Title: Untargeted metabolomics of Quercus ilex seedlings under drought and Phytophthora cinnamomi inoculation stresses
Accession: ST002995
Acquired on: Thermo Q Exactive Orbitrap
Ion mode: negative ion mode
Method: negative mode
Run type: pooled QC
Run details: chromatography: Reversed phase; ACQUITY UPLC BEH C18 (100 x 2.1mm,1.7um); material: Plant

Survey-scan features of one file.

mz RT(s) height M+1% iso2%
96.970 2 7.4e7 - -
96.970 5 7.6e7 - -
235.926 7 8.4e6 - -
96.970 9 7.7e7 - -
96.970 11 7.7e7 - -
96.970 17 8.0e7 - -
112.985 21 3.0e8 2 -
96.970 21 7.6e7 - -
112.986 23 2.9e8 2 -
210.950 23 1.2e7 12 14
160.976 24 2.4e7 - -
272.959 25 2.7e8 26 27
158.978 25 2.0e8 2 14
386.939 25 5.6e7 42 42
288.937 25 2.7e7 14 14
159.979 25 2.4e7 14 4
174.956 25 2.3e7 3 1
402.917 25 2.1e7 30 26
130.984 25 2.0e7 - -
244.964 25 1.3e7 23 26
500.920 25 1.3e7 - -
303.912 25 1.1e7 25 15
178.978 26 4.6e7 4 1
340.946 26 1.8e7 25 25
226.966 26 5.6e7 - -
294.953 26 2.1e7 14 12
206.973 26 1.7e7 5 -
310.927 26 1.5e7 15 20
362.941 26 1.2e7 18 13
242.939 26 1.1e7 13 23
378.915 27 1.7e7 16 19
394.889 27 1.0e7 - -
264.934 27 2.6e7 5 7
248.960 27 2.0e7 4 -
280.908 27 1.8e7 4 14
348.896 27 1.7e7 6 13
332.922 27 1.5e7 6 6
364.869 27 9.8e6 - -
416.883 27 9.3e6 - -
432.857 27 8.6e6 - -
128.960 27 6.1e7 2 8
180.973 27 2.2e7 3 1
173.104 27 1.7e7 6 -
196.947 27 1.3e7 - -
225.062 28 3.3e8 8 2
112.986 28 1.8e8 2 -
131.046 28 9.5e7 4 1
104.035 28 1.2e7 - -
96.969 28 5.8e7 - -
145.062 28 2.0e7 - -
293.049 28 1.9e7 9 -
311.110 28 1.5e7 12 -
132.030 29 6.9e7 5 -
275.054 29 2.7e7 11 -
197.808 29 2.2e7 - -
195.811 29 1.6e7 - -
154.928 29 1.2e7 - -
199.805 29 1.0e7 - -
195.051 29 3.4e8 6 2
199.038 29 3.0e8 7 34
96.960 29 1.6e8 - -
146.046 29 1.4e8 5 -
96.969 29 8.3e7 - -
193.035 29 6.3e7 6 4
245.043 29 6.0e7 7 33
215.033 29 1.9e9 7 33
165.040 29 1.5e9 5 1
277.033 29 2.7e8 6 2
207.051 29 9.4e7 7 -
209.030 29 9.0e7 7 2
383.100 29 2.8e7 16 -
337.095 29 2.2e7 - -
217.048 29 2.1e7 8 40
307.043 29 1.7e7 9 -
317.055 29 1.4e7 - -
105.019 29 1.3e7 - -
369.084 29 9.1e6 - -
337.054 29 8.5e6 - -
237.061 29 1.7e8 9 -
353.089 29 1.6e8 13 5
168.981 29 6.2e7 4 5
361.090 29 5.8e7 13 30
352.093 29 4.0e7 - -
423.091 29 3.6e7 14 3
339.074 29 3.1e7 - -
367.105 29 3.0e7 13 -
345.104 29 2.7e7 - -
163.061 29 2.3e7 6 -
143.035 29 2.0e7 6 -
239.077 29 1.9e7 8 -
71.014 29 1.4e7 - -
87.009 29 1.4e7 - -
98.956 29 1.3e7 - -
411.094 29 1.2e7 - -
397.079 29 1.1e7 - -
331.088 29 8.8e6 - -
209.067 30 5.1e8 8 1
179.056 30 2.7e8 7 1
223.046 30 1.7e8 8 2
135.030 30 8.9e7 3 -
161.045 30 6.2e7 6 1
377.085 30 6.1e7 16 33
89.024 30 5.0e7 4 -
113.024 30 3.9e7 6 -
439.087 30 3.9e7 14 -
242.052 30 3.8e7 - -
101.024 30 2.8e7 6 -
119.035 30 2.2e7 5 -
327.093 30 2.1e7 13 -
129.019 30 2.0e7 6 -
182.997 30 1.8e7 - -
423.081 30 1.7e7 19 -
387.114 30 1.5e7 8 -
335.029 30 9.6e6 - -
323.079 30 9.1e6 - -
371.119 30 2.4e8 16 3
379.105 30 1.1e8 14 -
267.072 30 8.6e7 10 -
365.089 30 6.2e7 - -
357.104 30 4.7e7 14 -
439.075 30 2.9e7 14 -
378.109 30 2.6e7 - -
221.030 30 2.5e7 8 -
262.057 30 2.2e7 10 -
364.093 30 1.5e7 - -
149.045 30 1.0e7 - -
177.040 30 9.6e6 10 -
131.035 30 9.5e6 - -
191.056 30 3.3e9 8 1
289.033 30 1.9e8 - -
533.172 30 4.3e7 - -
112.986 30 3.5e7 - -
254.052 30 1.3e7 - -
383.119 31 1.5e9 16 3
391.105 31 4.7e8 16 3
390.109 31 1.1e8 - -
205.035 31 6.5e7 8 -
275.017 31 2.6e7 - -
481.062 31 2.5e7 28 5
152.986 31 1.2e7 - -
110.976 31 8.9e6 - -
277.014 31 8.8e6 - -
84.951 31 8.7e6 - -
147.030 31 1.2e7 8 -
341.108 31 8.4e6 14 -
305.049 31 1.3e7 13 -
203.020 31 1.3e7 10 -
325.077 31 1.3e7 13 -
349.094 31 1.1e7 16 -
111.009 31 1.0e7 - -
133.014 32 6.4e8 4 1
333.063 32 8.3e7 14 -
317.064 32 5.9e7 12 3
289.024 32 5.3e7 8 5
115.004 32 4.2e7 5 -
149.045 32 2.6e7 5 -
173.009 32 2.2e7 7 -
332.067 32 2.2e7 - -
71.014 32 1.1e7 - -
191.020 33 5.8e8 6 1
290.981 33 9.8e6 12 -
391.069 33 2.2e7 18 -
96.969 33 2.2e7 - -
111.009 33 1.9e7 7 -
219.051 33 9.6e6 - -
125.001 34 2.6e7 - -
275.022 35 2.3e7 9 -
96.970 37 5.0e7 - -
481.062 37 1.9e7 22 -
128.035 37 3.7e7 - -
226.978 38 1.6e7 5 -
112.986 38 5.9e8 2 -
96.970 38 5.6e7 - -
163.061 39 1.3e7 - -
113.989 39 1.3e7 - -
96.970 42 6.5e7 - -
128.035 42 4.1e7 - -
128.035 44 5.1e7 - -
251.077 44 9.7e6 9 2
128.035 45 5.7e7 6 -
96.970 46 5.8e7 - -
117.019 47 2.4e7 - -
117.019 48 4.9e7 4 1
96.970 50 6.5e7 - -
96.970 57 6.7e7 - -
194.946 59 1.1e7 - -
96.970 59 7.2e7 - -
169.014 63 6.4e7 8 -
283.007 63 1.5e7 11 2
112.986 77 2.8e8 2 -
96.970 77 6.5e7 - -
96.970 87 7.0e7 - -
112.986 87 2.9e8 2 -
96.970 91 6.9e7 - -
96.970 96 6.9e7 - -
112.986 103 2.9e8 2 -
96.970 103 6.8e7 - -
96.970 111 6.1e7 - -
112.986 115 2.6e8 2 -
112.986 118 2.7e8 - -
